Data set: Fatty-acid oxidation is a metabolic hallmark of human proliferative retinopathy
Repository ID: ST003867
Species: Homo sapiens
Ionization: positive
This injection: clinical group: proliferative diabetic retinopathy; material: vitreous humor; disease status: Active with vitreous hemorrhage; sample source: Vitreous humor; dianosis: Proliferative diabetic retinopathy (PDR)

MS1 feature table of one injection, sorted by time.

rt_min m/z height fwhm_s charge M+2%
8.63 259.935 1.4e5 6 - -
8.63 275.950 1.1e5 6 - -
8.64 298.966 2.9e5 5 - -
8.64 83.015 2.3e5 6 - -
8.64 307.122 1.8e5 5 - -
8.64 300.961 1.1e5 5 - -
8.64 237.021 1.0e5 4 - -
8.65 95.044 9.9e5 6 - -
8.65 94.545 8.5e5 5 - -
8.65 83.536 6.2e5 5 - -
8.65 291.977 4.2e5 7 1 29
8.65 170.047 3.7e5 6 - -
8.65 193.063 3.7e5 6 - -
8.65 337.969 3.3e5 4 - -
8.65 100.024 3.2e5 6 - -
8.65 423.955 2.3e5 4 - -
8.65 323.091 1.8e5 5 - -
8.65 269.011 1.6e5 4 - -
8.65 314.953 1.5e5 4 - -
8.65 151.246 1.4e5 6 - -
8.65 425.952 1.3e5 4 - -
8.65 339.967 1.2e5 4 - -
8.66 243.000 1.4e6 4 1 12
8.66 83.060 9.1e5 3 - -
8.66 141.000 8.5e5 13 - -
8.66 224.990 7.1e5 4 1 17
8.66 124.041 5.3e5 2 - -
8.66 83.037 5.1e5 5 - -
8.66 309.974 5.1e5 4 1 37
8.66 94.547 4.8e5 6 - -
8.66 268.948 4.5e5 3 1 33
8.66 146.030 3.7e5 6 1 -
8.66 164.067 3.6e5 6 1 14
8.66 141.051 3.4e5 6 1 -
8.66 268.961 3.3e5 6 1 30
8.66 200.973 3.2e5 4 - -
8.66 355.980 2.8e5 4 - -
8.66 255.091 2.8e5 5 - -
8.66 268.013 2.5e5 4 1 -
8.66 288.956 2.0e5 3 - -
8.66 240.953 1.9e5 4 - -
8.66 287.959 1.8e5 3 - -
8.66 91.542 1.8e5 5 - -
8.66 277.073 1.7e5 5 - -
8.66 250.950 1.6e5 6 - -
8.66 165.051 1.5e5 6 - -
8.66 400.939 1.5e5 5 - -
8.66 424.956 1.5e5 3 - -
8.66 402.936 1.3e5 4 - -
8.66 378.996 1.3e5 4 1 38
8.66 214.084 1.2e5 24 - -
8.66 357.977 1.2e5 3 - -
8.66 245.995 1.1e5 4 - -
8.66 173.081 1.1e5 17 - -
8.66 327.985 1.0e5 4 - -
8.66 203.007 1.0e5 8 - -
8.66 255.939 1.0e5 6 1 -
8.67 286.958 4.0e5 4 - -
8.67 218.984 2.3e5 4 1 26
8.67 182.962 1.4e5 5 - -
8.67 338.970 1.3e5 4 - -
8.67 73.065 1.3e5 52 - -
8.67 356.981 1.3e5 4 - -
8.68 114.558 3.3e5 6 - -
8.68 83.039 2.8e5 6 - -
8.68 306.042 1.0e5 4 - -
8.69 163.123 5.7e5 5 1 -
8.69 197.041 3.9e5 4 1 13
8.69 262.129 3.5e5 5 1 -
8.69 262.165 1.8e5 4 - -
8.69 238.067 1.5e5 4 - -
8.69 83.060 1.4e6 3 1 -
8.69 130.063 1.7e5 4 - -
8.70 245.161 3.4e5 4 - -
8.72 130.086 4.7e5 4 - -
8.72 166.053 1.4e5 6 - -
8.73 141.000 8.3e5 8 - -
8.73 203.139 8.2e5 3 1 -
8.73 149.023 6.2e5 5 - -
8.73 146.092 5.0e5 4 - -
8.74 143.997 3.5e5 2 - -
8.75 260.149 2.0e5 5 1 -
8.76 144.982 1.2e6 5 - -
8.76 102.034 1.0e6 2 - -
8.76 266.928 1.0e5 3 - -
8.76 239.967 6.6e5 5 1 13
8.76 129.979 5.1e5 2 - -
8.76 280.993 3.3e5 5 1 13
8.76 257.977 3.2e5 5 - -
8.77 90.526 1.8e6 2 - -
8.77 216.951 1.6e5 5 - -
8.77 198.940 1.6e5 5 - -
8.77 102.970 1.1e5 2 - -
8.78 330.170 3.3e5 5 2 -
8.78 176.128 1.6e5 5 - -
8.78 230.186 1.5e5 4 - -
8.79 152.947 5.3e5 16 - -
8.79 204.114 3.2e5 4 - -
8.79 172.133 3.1e5 5 1 -
8.79 193.974 2.6e5 16 - -
8.79 214.095 1.2e5 41 - -
8.80 94.065 1.3e6 2 - -
8.80 129.979 1.0e6 9 - -
8.80 99.531 8.4e5 10 - -
8.80 282.905 7.0e5 17 - -
8.80 81.521 5.4e5 3 - -
8.80 385.902 4.1e5 7 - -
8.80 79.018 4.0e5 3 - -
8.80 102.535 2.9e5 7 - -
8.80 266.152 1.9e5 14 - -
8.80 339.069 1.5e5 8 - -
8.80 316.053 1.0e5 5 - -
8.81 273.955 1.1e6 7 1 -
8.81 111.039 8.7e5 9 - -
8.81 344.875 6.4e5 6 1 -
8.81 474.833 2.9e5 6 - -
8.81 91.027 2.4e5 3 - -
8.81 250.178 2.0e5 21 - -
8.81 126.983 1.8e5 9 - -
8.81 97.991 1.6e5 8 - -
8.82 232.928 1.6e6 7 1 -
8.82 145.049 1.4e6 4 1 -
8.82 226.105 1.3e6 5 1 -
8.82 296.971 1.0e6 8 1 -
8.82 122.547 8.6e5 8 - -
8.82 205.120 6.8e5 4 1 -
8.82 242.079 4.8e5 5 1 5
8.82 259.937 2.2e5 7 - -
8.82 203.793 1.9e5 4 - -
8.82 183.005 1.5e5 5 - -
8.82 112.978 1.3e5 8 - -
8.82 88.023 1.3e5 4 - -
8.82 171.138 1.1e5 17 - -
8.82 157.084 1.0e5 19 - -
8.82 133.976 1.0e5 9 - -
8.83 185.023 8.9e5 11 - -
8.83 114.091 7.9e5 5 - -
8.83 81.521 4.5e5 2 - -
8.83 70.013 2.9e5 7 - -
8.83 88.953 2.5e5 9 - -
8.83 102.970 2.1e5 7 - -
8.83 218.910 1.9e5 6 - -
8.83 412.863 1.9e5 10 - -
8.83 536.165 1.8e5 24 - -
8.83 394.858 1.8e5 13 - -
8.83 208.039 1.1e6 12 1 -
8.83 171.006 5.6e5 10 1 -
8.83 125.984 3.8e5 5 - -
8.83 362.886 3.4e5 6 - -
8.83 323.932 2.1e5 15 - -
8.83 168.010 1.8e5 12 - -
8.83 151.096 1.4e5 50 - -
8.83 344.228 1.1e5 13 - -
8.83 123.049 1.1e5 7 - -
8.84 300.916 1.8e5 15 - -
8.84 158.118 1.1e5 5 - -
8.84 147.990 1.0e5 10 - -
8.85 250.939 1.3e5 8 - -
8.85 85.963 1.1e5 8 - -
8.86 262.165 9.1e5 4 1 -
8.86 118.086 5.2e5 3 - -
8.86 79.018 3.5e5 6 - -
8.87 146.980 6.2e5 85 1 -
8.88 144.982 1.2e6 9 - -
8.88 118.065 7.3e5 16 - -
8.89 139.988 2.6e5 25 - -
8.89 167.010 1.6e5 5 - -
8.90 138.055 1.4e6 2 - -
8.90 118.086 1.7e6 3 - -
8.90 125.989 1.6e5 4 - -
8.90 167.017 1.2e5 8 - -
8.91 90.526 1.1e6 6 - -
8.92 139.058 8.8e5 2 - -
8.92 141.000 8.6e5 2 - -
8.92 176.011 8.3e5 2 1 -
8.92 217.107 6.4e5 14 - -
8.92 147.121 3.5e5 5 - -
8.92 81.521 1.6e5 2 - -
8.93 229.130 1.4e5 5 - -
8.95 160.037 9.5e5 5 1 -
8.95 176.011 8.6e5 3 1 7
8.95 149.023 6.8e5 12 - -
8.95 81.521 1.4e5 5 - -
8.96 144.982 1.2e6 3 - -
8.96 350.892 2.9e5 17 - -
8.96 244.014 1.4e5 4 - -
8.96 142.063 1.1e5 4 - -
8.97 248.149 1.4e6 5 1 -
8.97 123.092 7.8e5 8 - -
8.97 100.112 1.9e5 10 - -
8.97 173.081 1.1e5 22 - -
8.98 162.116 1.1e6 5 1 86
8.98 162.108 9.1e5 2 - -
8.98 162.107 4.1e5 5 - -
8.98 162.106 2.2e5 6 - -
8.98 214.095 1.2e5 10 - -
8.99 184.094 8.7e5 4 1 -
8.99 200.068 2.7e5 5 - -
9.00 143.082 4.6e5 4 - -
9.00 162.347 3.3e5 5 - -
9.00 353.220 2.4e5 9 - -
9.00 161.879 2.1e5 5 - -
9.00 125.021 1.6e5 4 - -
9.00 102.091 1.5e5 6 - -
9.01 269.125 1.2e5 3 - -
9.01 214.084 1.2e5 13 - -
9.01 151.112 9.8e4 12 - -
9.02 188.128 5.7e5 5 1 -
9.02 103.039 1.1e5 5 - -
9.03 141.000 9.5e5 10 - -
9.03 129.052 1.4e5 20 - -
9.03 279.192 3.9e5 4 - -
9.03 301.173 3.0e5 4 - -
9.03 113.060 1.6e5 15 - -
9.04 158.040 2.1e5 6 - -
9.05 235.165 1.0e6 4 1 -
9.05 273.121 2.7e5 3 - -
9.06 119.083 9.1e5 5 - -
9.06 117.883 1.0e5 3 - -
9.07 157.045 1.3e5 6 - -
9.07 202.039 1.0e5 4 - -
9.08 220.935 2.1e5 17 - -
9.08 117.465 1.6e5 4 - -
9.08 118.712 1.2e5 3 - -
9.12 141.000 8.5e5 5 - -
9.12 217.107 6.1e5 2 - -
9.12 214.095 1.2e5 22 - -
9.12 157.084 1.1e5 8 - -
9.13 288.922 2.0e5 14 - -
9.16 263.013 1.1e5 7 - -
9.17 118.065 7.2e5 13 - -
9.17 241.031 8.2e5 8 1 8
9.17 214.084 1.0e5 5 - -
9.20 144.982 1.2e6 15 - -
9.22 292.198 2.2e5 6 - -
9.24 175.122 3.6e5 2 - -
9.24 179.090 3.3e5 3 1 -
9.24 157.108 2.1e5 2 - -
9.24 300.098 1.1e5 6 - -
9.24 118.086 1.7e6 4 - -
9.24 114.091 7.7e5 3 - -
9.24 214.084 1.1e5 11 - -
9.25 176.116 1.5e6 6 1 -
9.25 130.098 8.5e5 4 1 -
9.25 149.023 7.1e5 11 - -
9.25 213.075 4.3e5 7 1 6
9.25 254.092 1.4e5 6 - -
9.26 371.213 1.6e6 4 1 -
9.26 349.231 1.0e6 4 1 -
9.26 158.092 9.4e5 4 - -
9.26 219.083 7.6e5 7 1 -
9.26 179.090 3.8e5 2 1 -
9.26 259.072 3.0e5 6 1 -
9.26 70.065 2.3e5 3 - -
9.26 393.195 2.2e5 5 - -
9.26 387.178 1.8e5 5 1 -
9.26 175.383 1.8e5 7 - -
9.26 409.160 1.6e5 5 1 -
9.26 180.074 1.3e5 5 - -
9.26 127.098 1.3e5 8 - -
9.26 174.857 1.1e5 7 - -
9.26 405.150 1.0e5 4 - -
9.27 118.086 1.3e6 2 - -
9.27 281.053 2.6e5 7 - -
9.28 84.960 9.9e5 6 - -
9.29 276.101 1.3e5 5 - -
9.30 118.086 1.1e6 8 - -
9.30 132.102 4.9e5 3 - -
9.31 173.081 1.0e5 16 - -
9.31 114.091 7.9e5 13 - -
9.31 175.123 3.9e5 8 - -
9.31 175.125 2.6e5 8 - -
9.32 144.982 1.1e6 26 - -
9.32 149.023 7.6e5 9 - -
9.32 217.107 7.5e5 12 - -
9.33 83.060 5.1e5 6 - -
9.35 115.087 1.5e6 3 1 -
9.35 144.982 1.1e6 2 - -
9.35 318.214 1.1e5 5 - -
9.36 212.103 1.4e6 4 1 -
9.36 141.000 9.5e5 11 - -
9.37 70.065 8.4e5 6 1 -
9.37 175.116 4.5e5 2 - -
9.37 177.061 4.4e5 6 - -
9.37 134.100 2.0e5 8 - -
9.37 239.032 2.0e5 6 - -
9.37 217.050 1.7e5 6 - -
9.37 214.095 1.5e5 91 - -
9.38 156.077 7.5e5 4 - -
9.38 307.019 9.9e4 6 - -
9.39 217.107 7.2e5 7 - -
9.39 155.079 3.2e5 8 - -
9.40 250.178 1.1e5 6 - -
9.41 130.086 1.0e6 2 - -
9.42 141.113 2.0e5 10 - -
9.42 367.144 9.9e4 5 - -
9.43 129.102 3.2e5 2 - -
9.44 115.087 1.4e6 4 - -
9.44 84.081 1.1e6 2 - -
9.44 253.047 1.8e5 10 - -
9.45 83.060 4.9e5 7 - -
9.45 207.051 1.1e5 7 - -
9.46 191.077 1.5e6 7 1 -
9.46 101.107 1.6e5 5 - -
9.46 214.084 1.1e5 16 - -
9.47 331.165 4.1e5 5 1 -
9.47 353.147 2.5e5 5 - -
9.47 359.164 2.3e5 6 1 -
9.47 521.235 2.1e5 4 - -
9.47 477.271 1.6e5 4 1 -
9.47 131.083 1.1e5 5 - -
9.47 527.252 1.0e5 4 - -
9.47 112.076 1.0e5 6 - -
9.48 231.065 4.3e5 7 1 -
9.48 148.110 3.8e5 4 - -
9.48 226.086 1.6e5 7 - -
9.48 499.253 1.6e5 4 - -
9.48 347.138 1.1e5 5 - -
9.50 114.091 8.0e5 2 - -
9.50 204.134 1.5e5 5 - -
9.51 226.116 2.2e5 5 - -
9.51 194.033 1.8e5 9 - -
9.51 179.005 4.6e5 5 - -
9.51 157.074 1.7e5 9 - -
9.52 141.000 9.1e5 10 - -
9.52 89.107 1.0e5 5 - -
9.53 189.135 1.6e6 5 - -
9.53 72.081 7.0e5 6 - -
9.53 84.960 6.7e5 10 - -
9.53 200.041 4.3e5 13 - -
9.53 215.139 1.5e5 17 - -
9.53 340.129 1.1e5 6 - -
9.54 157.080 1.0e6 4 1 -
9.55 167.013 1.6e6 19 - -
9.56 205.155 9.9e4 5 - -
9.58 166.086 5.8e5 5 1 -
9.60 217.107 6.8e5 10 - -
9.60 217.155 1.3e5 6 - -
9.60 240.029 1.3e5 10 - -
9.61 203.139 2.0e5 6 1 -
9.61 214.084 1.1e5 7 - -
9.62 191.139 5.0e5 5 1 -
9.63 110.071 1.3e6 7 - -
9.65 141.000 9.5e5 10 - -
9.65 84.960 6.2e5 4 - -
9.66 74.060 4.2e5 15 - -
9.68 144.982 8.3e5 3 - -
9.70 260.172 1.3e5 5 - -
9.72 217.107 7.4e5 12 - -
9.73 144.102 1.4e6 5 1 -
9.74 144.982 8.9e5 23 - -
9.74 214.084 1.2e5 9 - -
9.76 118.065 7.6e5 4 - -
9.77 302.135 2.5e5 8 1 -
9.79 172.108 1.4e5 6 - -
9.79 143.118 1.1e5 9 - -
9.79 162.132 1.5e6 5 - -
9.79 183.110 5.5e5 5 1 -
9.79 205.092 3.8e5 6 1 -
9.79 84.081 2.7e5 4 - -
9.79 204.147 2.0e5 6 - -
9.79 267.063 1.1e5 5 - -
9.81 245.081 9.9e4 6 - -
9.82 116.107 1.4e5 7 - -
9.83 214.085 1.1e5 10 - -
9.84 100.076 4.8e5 35 - -
9.85 141.000 1.1e6 42 - -
9.85 217.107 7.6e5 10 - -
9.85 118.065 7.5e5 16 - -
9.88 149.023 7.5e5 37 - -
9.88 84.960 5.2e5 4 - -
9.88 178.086 3.2e5 5 - -
9.91 214.084 1.3e5 11 - -
9.92 167.013 1.2e6 157 - -
9.93 288.922 1.6e5 166 - -
9.93 122.071 1.0e5 6 - -
9.94 265.112 2.8e5 5 1 -
9.97 214.094 1.0e5 4 - -
10.00 175.119 1.2e6 25 - -
10.01 83.060 4.8e5 195 - -
10.01 214.057 1.6e5 7 - -
10.03 217.107 7.2e5 4 - -
10.04 114.091 7.9e5 36 - -
10.04 118.065 6.9e5 3 - -
10.04 171.089 1.1e5 7 - -
10.04 126.103 1.1e5 6 - -
10.06 214.085 1.1e5 11 - -
10.06 170.096 1.2e5 5 - -
10.09 217.107 6.7e5 2 - -
10.10 244.112 1.6e5 5 - -
10.13 144.982 7.1e5 5 - -
10.15 241.155 6.1e5 26 1 -
10.20 149.023 7.3e5 25 - -
10.22 191.139 1.0e5 9 - -
10.24 144.982 7.9e5 90 - -
10.27 217.107 7.5e5 13 - -
10.27 220.935 1.3e5 217 - -
10.27 214.084 1.2e5 16 - -
10.32 231.170 1.2e5 6 - -
10.37 182.985 4.5e5 116 1 -
